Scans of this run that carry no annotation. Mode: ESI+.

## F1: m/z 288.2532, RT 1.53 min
|| peak_mz || Rel. Int. ||
|| 62.0607 || 35 ||
|| 69.0705 || 12 ||
|| 84.0812 || 5 ||
|| 102.0917 || 45 ||
|| 148.1329 || 7 ||
|| 184.1696 || 40 ||
|| 188.1646 || 24 ||
|| 202.1802 || 35 ||
|| 203.1834 || 4 ||
|| 288.2533 || 100 ||

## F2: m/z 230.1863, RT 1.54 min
|| peak_mz || Rel. Int. ||
|| 69.0704 || 22 ||
|| 72.0562 || 33 ||
|| 84.0812 || 12 ||
|| 102.0916 || 15 ||
|| 114.0914 || 11 ||
|| 120.1021 || 19 ||
|| 127.0867 || 11 ||
|| 144.1130 || 21 ||
|| 162.1235 || 81 ||
|| 230.1862 || 100 ||

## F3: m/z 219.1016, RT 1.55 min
|| peak_mz || Rel. Int. ||
|| 64.0014 || 20 ||
|| 131.0852 || 22 ||
|| 134.9562 || 17 ||
|| 157.0648 || 18 ||
|| 159.0806 || 26 ||
|| 174.0674 || 43 ||
|| 189.0909 || 100 ||
|| 192.9618 || 29 ||
|| 201.0910 || 36 ||
|| 219.1014 || 47 ||

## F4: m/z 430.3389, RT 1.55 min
|| peak_mz || Rel. Int. ||
|| 114.0915 || 100 ||
|| 142.0881 || 6 ||
|| 150.9431 || 5 ||
|| 155.1782 || 5 ||
|| 227.1750 || 11 ||
|| 244.2031 || 7 ||

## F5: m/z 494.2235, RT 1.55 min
|| peak_mz || Rel. Int. ||
|| 59.0496 || 13 ||
|| 71.0497 || 6 ||
|| 83.0495 || 6 ||
|| 85.0288 || 100 ||
|| 85.0652 || 16 ||
|| 87.0446 || 16 ||
|| 99.0446 || 19 ||
|| 155.0701 || 29 ||
|| 161.0809 || 17 ||
|| 205.0478 || 7 ||

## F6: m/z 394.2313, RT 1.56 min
|| peak_mz || Rel. Int. ||
|| 266.1836 || 28 ||
|| 267.1871 || 3 ||
|| 377.2060 || 1 ||
|| 394.2312 || 100 ||

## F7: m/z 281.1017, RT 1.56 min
|| peak_mz || Rel. Int. ||
|| 61.0291 || 10 ||
|| 103.0392 || 13 ||
|| 162.0674 || 10 ||
|| 167.0702 || 25 ||
|| 191.0702 || 100 ||
|| 192.0731 || 10 ||
|| 193.0860 || 19 ||
|| 206.0573 || 21 ||
|| 217.0861 || 11 ||
|| 221.0805 || 15 ||

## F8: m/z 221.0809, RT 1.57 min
|| peak_mz || Rel. Int. ||
|| 133.0647 || 57 ||
|| 151.0754 || 54 ||
|| 161.0596 || 79 ||
|| 162.0673 || 100 ||
|| 179.0702 || 60 ||
|| 189.0544 || 58 ||
|| 190.0624 || 50 ||
|| 193.0857 || 82 ||
|| 206.0573 || 94 ||
|| 221.0802 || 95 ||

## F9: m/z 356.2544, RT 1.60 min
|| peak_mz || Rel. Int. ||
|| 85.0652 || 12 ||
|| 96.0811 || 7 ||
|| 113.0599 || 9 ||
|| 114.0915 || 100 ||
|| 115.0949 || 4 ||
|| 131.1179 || 11 ||
|| 190.1226 || 6 ||
|| 208.1331 || 21 ||
|| 227.1752 || 13 ||
|| 244.2017 || 5 ||

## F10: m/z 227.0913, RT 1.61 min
|| peak_mz || Rel. Int. ||
|| 55.0185 || 6 ||
|| 73.0289 || 44 ||
|| 114.0914 || 10 ||
|| 123.0442 || 9 ||
|| 140.0467 || 38 ||
|| 155.0703 || 36 ||
|| 167.0036 || 7 ||
|| 181.0494 || 100 ||
|| 182.0530 || 8 ||
|| 209.0805 || 16 ||

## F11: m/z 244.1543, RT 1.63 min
|| peak_mz || Rel. Int. ||
|| 85.0652 || 71 ||
|| 113.0599 || 44 ||
|| 114.0915 || 100 ||
|| 115.0949 || 6 ||
|| 132.1019 || 16 ||

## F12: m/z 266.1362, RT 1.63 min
|| peak_mz || Rel. Int. ||
|| 73.0472 || 14 ||
|| 79.0215 || 3 ||
|| 91.0582 || 26 ||
|| 105.0338 || 2 ||
|| 144.9467 || 3 ||
|| 166.0443 || 10 ||
|| 193.0497 || 5 ||
|| 208.0920 || 16 ||
|| 239.1470 || 15 ||
|| 266.1362 || 100 ||

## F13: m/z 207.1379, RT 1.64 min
|| peak_mz || Rel. Int. ||
|| 95.0859 || 100 ||
|| 107.0857 || 16 ||
|| 119.0857 || 28 ||
|| 121.1012 || 15 ||
|| 123.0805 || 80 ||
|| 147.1167 || 16 ||
|| 149.0961 || 36 ||
|| 161.1324 || 25 ||
|| 189.1274 || 17 ||
|| 207.1381 || 23 ||

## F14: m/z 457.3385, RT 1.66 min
|| peak_mz || Rel. Int. ||
|| 63.8984 || 12 ||
|| 96.0812 || 9 ||
|| 114.0915 || 100 ||
|| 131.1179 || 12 ||
|| 227.1752 || 38 ||
|| 228.1591 || 18 ||
|| 244.2014 || 17 ||
|| 340.2585 || 12 ||
|| 357.2874 || 8 ||
|| 439.3279 || 11 ||

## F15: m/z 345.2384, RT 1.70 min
|| peak_mz || Rel. Int. ||
|| 96.0811 || 7 ||
|| 114.0915 || 100 ||
|| 115.0946 || 4 ||
|| 132.1019 || 16 ||
|| 227.1753 || 8 ||
|| 228.1593 || 59 ||
|| 229.1629 || 7 ||
|| 245.1857 || 16 ||
|| 327.2277 || 22 ||

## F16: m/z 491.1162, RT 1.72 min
|| peak_mz || Rel. Int. ||
|| 63.9512 || 20 ||
|| 63.9550 || 35 ||
|| 87.0444 || 13 ||
|| 205.0469 || 100 ||
|| 206.0504 || 6 ||
|| 266.0754 || 8 ||
|| 491.1135 || 15 ||

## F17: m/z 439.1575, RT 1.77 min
|| peak_mz || Rel. Int. ||
|| 120.9077 || 3 ||
|| 153.0188 || 3 ||
|| 155.9738 || 3 ||
|| 191.2315 || 3 ||
|| 270.0193 || 3 ||
|| 307.1147 || 13 ||
|| 342.1304 || 3 ||
|| 439.1575 || 100 ||

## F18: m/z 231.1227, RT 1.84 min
|| peak_mz || Rel. Int. ||
|| 55.0549 || 16 ||
|| 57.0342 || 12 ||
|| 69.0704 || 14 ||
|| 83.0860 || 100 ||
|| 111.0806 || 40 ||
|| 129.0910 || 5 ||
|| 139.0754 || 6 ||
|| 153.0182 || 7 ||
|| 157.0858 || 17 ||
|| 175.0964 || 20 ||

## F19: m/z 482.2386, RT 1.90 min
|| peak_mz || Rel. Int. ||
|| 133.0647 || 7 ||
|| 149.0596 || 5 ||
|| 153.0181 || 8 ||
|| 165.0910 || 6 ||
|| 167.0701 || 13 ||
|| 177.0547 || 7 ||
|| 193.0859 || 100 ||
|| 194.0892 || 9 ||
|| 211.0964 || 82 ||
|| 212.0998 || 6 ||

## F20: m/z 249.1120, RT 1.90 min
|| peak_mz || Rel. Int. ||
|| 65.0309 || 15 ||
|| 129.0700 || 14 ||
|| 131.0856 || 34 ||
|| 159.0805 || 79 ||
|| 161.0961 || 25 ||
|| 187.0752 || 52 ||
|| 189.0906 || 30 ||
|| 204.0775 || 25 ||
|| 231.1013 || 22 ||
|| 249.1122 || 100 ||

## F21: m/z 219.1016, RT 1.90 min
|| peak_mz || Rel. Int. ||
|| 131.0856 || 26 ||
|| 141.0699 || 15 ||
|| 157.0649 || 15 ||
|| 159.0805 || 29 ||
|| 169.0646 || 14 ||
|| 174.0675 || 46 ||
|| 175.0750 || 16 ||
|| 189.0910 || 100 ||
|| 201.0910 || 41 ||
|| 219.1015 || 42 ||

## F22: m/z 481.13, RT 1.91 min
|| peak_mz || Rel. Int. ||
|| 133.0647 || 6 ||
|| 149.0597 || 13 ||
|| 153.0181 || 15 ||
|| 167.0701 || 14 ||
|| 177.0545 || 14 ||
|| 181.0857 || 8 ||
|| 193.0858 || 100 ||
|| 209.0805 || 11 ||
|| 211.0963 || 83 ||
|| 300.0136 || 6 ||

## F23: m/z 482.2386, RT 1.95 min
|| peak_mz || Rel. Int. ||
|| 133.0646 || 7 ||
|| 151.0752 || 6 ||
|| 165.0909 || 7 ||
|| 167.0701 || 12 ||
|| 177.0544 || 7 ||
|| 193.0858 || 100 ||
|| 194.0892 || 9 ||
|| 209.0806 || 5 ||
|| 211.0963 || 85 ||
|| 212.0997 || 6 ||

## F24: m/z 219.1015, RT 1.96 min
|| peak_mz || Rel. Int. ||
|| 129.0699 || 14 ||
|| 131.0855 || 26 ||
|| 141.0698 || 16 ||
|| 157.0647 || 19 ||
|| 159.0804 || 29 ||
|| 169.0643 || 13 ||
|| 174.0675 || 47 ||
|| 189.0910 || 100 ||
|| 201.0909 || 41 ||
|| 219.1014 || 45 ||

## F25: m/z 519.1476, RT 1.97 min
|| peak_mz || Rel. Int. ||
|| 89.0602 || 13 ||
|| 161.0211 || 4 ||
|| 175.0347 || 3 ||
|| 176.0447 || 15 ||
|| 177.0525 || 5 ||
|| 220.0345 || 13 ||
|| 254.8776 || 2 ||
|| 299.0621 || 3 ||
|| 365.0878 || 15 ||
|| 519.1472 || 100 ||

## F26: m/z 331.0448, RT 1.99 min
|| peak_mz || Rel. Int. ||
|| 271.0236 || 15 ||
|| 299.0185 || 100 ||
|| 300.0225 || 14 ||
|| 316.0212 || 49 ||
|| 317.0250 || 6 ||
|| 331.0447 || 58 ||

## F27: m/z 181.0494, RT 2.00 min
|| peak_mz || Rel. Int. ||
|| 65.0392 || 10 ||
|| 67.0548 || 5 ||
|| 85.0289 || 9 ||
|| 93.0339 || 5 ||
|| 97.0651 || 5 ||
|| 110.0365 || 7 ||
|| 125.0598 || 6 ||
|| 153.0545 || 17 ||
|| 171.0651 || 19 ||
|| 181.0494 || 100 ||

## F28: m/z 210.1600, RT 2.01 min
|| peak_mz || Rel. Int. ||
|| 69.0705 || 21 ||
|| 142.0975 || 100 ||
|| 143.1016 || 4 ||
|| 210.1600 || 12 ||

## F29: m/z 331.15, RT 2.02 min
|| peak_mz || Rel. Int. ||
|| 137.0597 || 9 ||
|| 151.0753 || 9 ||
|| 227.1066 || 5 ||
|| 271.0233 || 16 ||
|| 299.0185 || 100 ||
|| 300.0222 || 15 ||
|| 316.0212 || 51 ||
|| 317.0248 || 7 ||

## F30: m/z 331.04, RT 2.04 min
|| peak_mz || Rel. Int. ||
|| 63.9098 || 16 ||
|| 137.0595 || 12 ||
|| 151.0754 || 16 ||
|| 227.1068 || 7 ||
|| 271.0232 || 17 ||
|| 299.0182 || 100 ||
|| 300.0226 || 13 ||
|| 316.0210 || 55 ||
|| 317.0241 || 7 ||
|| 331.0446 || 57 ||

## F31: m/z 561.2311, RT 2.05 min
|| peak_mz || Rel. Int. ||
|| 204.0755 || 19 ||
|| 401.1570 || 100 ||
|| 402.1608 || 19 ||

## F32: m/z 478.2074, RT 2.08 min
|| peak_mz || Rel. Int. ||
|| 64.0852 || 14 ||
|| 64.0890 || 12 ||
|| 149.0595 || 28 ||
|| 177.0543 || 20 ||
|| 179.0703 || 11 ||
|| 181.0853 || 11 ||
|| 192.0776 || 10 ||
|| 207.0646 || 47 ||
|| 460.2777 || 100 ||
|| 461.2794 || 18 ||

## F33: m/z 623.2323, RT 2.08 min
|| peak_mz || Rel. Int. ||
|| 185.0421 || 4 ||
|| 193.0857 || 5 ||
|| 203.0528 || 19 ||
|| 219.0635 || 9 ||
|| 220.0341 || 5 ||
|| 232.0706 || 17 ||
|| 233.0786 || 5 ||
|| 234.0859 || 100 ||
|| 235.0921 || 21 ||
|| 413.1565 || 23 ||

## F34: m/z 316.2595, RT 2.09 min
|| peak_mz || Rel. Int. ||
|| 72.0562 || 28 ||
|| 81.0703 || 36 ||
|| 120.1018 || 11 ||
|| 140.1180 || 11 ||
|| 144.1134 || 14 ||
|| 162.1235 || 100 ||
|| 212.1758 || 9 ||
|| 248.1967 || 9 ||
|| 298.2479 || 10 ||
|| 316.2592 || 97 ||

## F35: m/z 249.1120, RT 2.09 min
|| peak_mz || Rel. Int. ||
|| 129.0700 || 23 ||
|| 131.0855 || 36 ||
|| 157.0648 || 15 ||
|| 159.0804 || 70 ||
|| 161.0960 || 18 ||
|| 187.0753 || 53 ||
|| 189.0909 || 30 ||
|| 204.0779 || 27 ||
|| 231.1006 || 19 ||
|| 249.1119 || 100 ||

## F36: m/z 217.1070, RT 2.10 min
|| peak_mz || Rel. Int. ||
|| 55.0549 || 8 ||
|| 83.0496 || 17 ||
|| 89.0601 || 9 ||
|| 101.0600 || 15 ||
|| 111.0443 || 63 ||
|| 129.0546 || 9 ||
|| 155.0702 || 100 ||
|| 156.0736 || 8 ||
|| 173.0808 || 41 ||
|| 217.1069 || 21 ||

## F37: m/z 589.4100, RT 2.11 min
|| peak_mz || Rel. Int. ||
|| 588.4097 || 100 ||
|| 589.4127 || 76 ||

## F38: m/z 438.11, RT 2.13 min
|| peak_mz || Rel. Int. ||
|| 241.0130 || 8 ||
|| 246.0519 || 12 ||
|| 273.0393 || 24 ||
|| 274.0431 || 7 ||
|| 290.0419 || 12 ||
|| 305.0655 || 100 ||
|| 306.0688 || 35 ||
|| 307.0712 || 4 ||

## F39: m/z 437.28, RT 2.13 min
|| peak_mz || Rel. Int. ||
|| 241.0129 || 7 ||
|| 246.0521 || 10 ||
|| 273.0391 || 21 ||
|| 290.0420 || 11 ||
|| 305.0653 || 100 ||
|| 306.0687 || 13 ||
|| 437.2813 || 16 ||

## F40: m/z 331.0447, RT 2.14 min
|| peak_mz || Rel. Int. ||
|| 271.0234 || 14 ||
|| 299.0185 || 100 ||
|| 300.0227 || 14 ||
|| 316.0212 || 49 ||
|| 317.0247 || 6 ||
|| 331.0447 || 58 ||

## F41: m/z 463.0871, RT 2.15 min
|| peak_mz || Rel. Int. ||
|| 299.0186 || 30 ||
|| 300.0223 || 4 ||
|| 316.0215 || 9 ||
|| 331.0449 || 100 ||
|| 332.0482 || 13 ||

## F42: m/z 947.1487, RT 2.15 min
|| peak_mz || Rel. Int. ||
|| 109.1462 || 6 ||
|| 155.0314 || 32 ||
|| 165.0544 || 6 ||
|| 199.2398 || 6 ||
|| 331.0469 || 11 ||
|| 333.0508 || 10 ||
|| 353.0272 || 71 ||
|| 485.0701 || 100 ||
|| 486.0704 || 13 ||
|| 889.9643 || 7 ||

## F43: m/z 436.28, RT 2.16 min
|| peak_mz || Rel. Int. ||
|| 241.0131 || 6 ||
|| 246.0522 || 8 ||
|| 273.0394 || 19 ||
|| 290.0421 || 10 ||
|| 305.0656 || 100 ||
|| 436.2783 || 63 ||

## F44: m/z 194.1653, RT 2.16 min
|| peak_mz || Rel. Int. ||
|| 69.0705 || 15 ||
|| 84.0561 || 6 ||
|| 126.1027 || 100 ||
|| 127.1067 || 4 ||
|| 194.1652 || 23 ||

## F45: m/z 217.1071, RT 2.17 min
|| peak_mz || Rel. Int. ||
|| 55.0549 || 9 ||
|| 83.0496 || 16 ||
|| 89.0601 || 10 ||
|| 101.0601 || 13 ||
|| 111.0443 || 61 ||
|| 129.0547 || 12 ||
|| 155.0702 || 100 ||
|| 157.0110 || 17 ||
|| 173.0807 || 41 ||
|| 217.1065 || 25 ||

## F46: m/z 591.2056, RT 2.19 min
|| peak_mz || Rel. Int. ||
|| 190.0235 || 57 ||
|| 204.0759 || 8 ||
|| 307.0799 || 6 ||
|| 335.0736 || 32 ||
|| 351.0701 || 5 ||
|| 353.0832 || 6 ||
|| 393.1154 || 4 ||
|| 409.1098 || 9 ||
|| 573.3622 || 14 ||
|| 591.2048 || 100 ||

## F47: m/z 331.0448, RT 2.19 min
|| peak_mz || Rel. Int. ||
|| 63.9676 || 4 ||
|| 271.0233 || 14 ||
|| 299.0184 || 100 ||
|| 300.0226 || 13 ||
|| 316.0211 || 51 ||
|| 317.0250 || 6 ||
|| 331.0446 || 53 ||

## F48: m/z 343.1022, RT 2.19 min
|| peak_mz || Rel. Int. ||
|| 69.0343 || 5 ||
|| 81.0339 || 20 ||
|| 85.0290 || 6 ||
|| 109.0286 || 10 ||
|| 114.0916 || 5 ||
|| 140.0469 || 8 ||
|| 155.0705 || 6 ||
|| 181.0493 || 100 ||
|| 182.0525 || 7 ||
|| 191.0335 || 16 ||

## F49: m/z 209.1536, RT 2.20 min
|| peak_mz || Rel. Int. ||
|| 69.0340 || 10 ||
|| 107.0857 || 11 ||
|| 109.0650 || 11 ||
|| 121.1013 || 14 ||
|| 123.0805 || 16 ||
|| 151.1118 || 12 ||
|| 165.1273 || 100 ||
|| 166.1304 || 11 ||
|| 203.9383 || 28 ||
|| 209.1534 || 22 ||

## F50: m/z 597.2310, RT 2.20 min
|| peak_mz || Rel. Int. ||
|| 65.0315 || 15 ||
|| 114.0915 || 6 ||
|| 175.0365 || 100 ||
|| 204.0760 || 21 ||
|| 217.0835 || 16 ||
|| 219.0618 || 21 ||
|| 385.1251 || 48 ||
|| 399.1409 || 59 ||
|| 400.1444 || 10 ||
|| 597.2303 || 64 ||

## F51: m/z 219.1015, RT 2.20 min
|| peak_mz || Rel. Int. ||
|| 131.0855 || 34 ||
|| 141.0699 || 17 ||
|| 157.0643 || 19 ||
|| 159.0803 || 33 ||
|| 169.0645 || 13 ||
|| 174.0674 || 53 ||
|| 175.0749 || 19 ||
|| 189.0908 || 100 ||
|| 201.0908 || 46 ||
|| 219.1014 || 47 ||

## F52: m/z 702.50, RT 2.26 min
|| peak_mz || Rel. Int. ||
|| 701.4938 || 100 ||
|| 702.4967 || 90 ||

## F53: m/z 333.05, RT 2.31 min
|| peak_mz || Rel. Int. ||
|| 272.0276 || 16 ||
|| 273.0295 || 4 ||
|| 299.0190 || 9 ||
|| 300.0226 || 100 ||
|| 301.0249 || 32 ||
|| 317.0254 || 52 ||
|| 318.0273 || 17 ||
|| 333.0508 || 18 ||

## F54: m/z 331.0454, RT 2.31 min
|| peak_mz || Rel. Int. ||
|| 271.0236 || 13 ||
|| 299.0187 || 100 ||
|| 300.0228 || 15 ||
|| 316.0215 || 50 ||
|| 317.0249 || 5 ||
|| 331.0448 || 57 ||

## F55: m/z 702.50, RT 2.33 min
|| peak_mz || Rel. Int. ||
|| 205.0472 || 1 ||
|| 230.0038 || 1 ||
|| 702.4968 || 100 ||

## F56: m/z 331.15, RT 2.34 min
|| peak_mz || Rel. Int. ||
|| 271.0237 || 14 ||
|| 299.0187 || 100 ||
|| 300.0229 || 15 ||
|| 316.0214 || 52 ||
|| 317.0254 || 7 ||

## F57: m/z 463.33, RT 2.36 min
|| peak_mz || Rel. Int. ||
|| 299.0185 || 35 ||
|| 300.0222 || 5 ||
|| 316.0212 || 11 ||
|| 331.0447 || 100 ||
|| 332.0481 || 16 ||
|| 463.3254 || 58 ||

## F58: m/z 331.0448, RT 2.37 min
|| peak_mz || Rel. Int. ||
|| 271.0235 || 15 ||
|| 299.0185 || 100 ||
|| 300.0225 || 13 ||
|| 316.0211 || 53 ||
|| 317.0246 || 6 ||
|| 331.0446 || 56 ||

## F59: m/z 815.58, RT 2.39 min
|| peak_mz || Rel. Int. ||
|| 64.0977 || 5 ||
|| 815.5805 || 100 ||

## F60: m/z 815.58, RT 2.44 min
|| peak_mz || Rel. Int. ||
|| 250.7288 || 1 ||
|| 308.0952 || 1 ||
|| 568.5190 || 1 ||
|| 700.5092 || 1 ||
|| 815.5803 || 100 ||

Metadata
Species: Euphorbiaceae
Instrument: Q-Exactive Plus
Preparation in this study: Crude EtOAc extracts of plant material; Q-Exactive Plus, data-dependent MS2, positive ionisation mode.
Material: plant crude extract
Extract: ethyl acetate
Method: Q-Exactive Plus, ddMS2, positive mode
Setting: New Caledonia
Dataset: New Caledonian Euphorbiaceae part1
Keywords: euphorbiaceae, new-caledonia
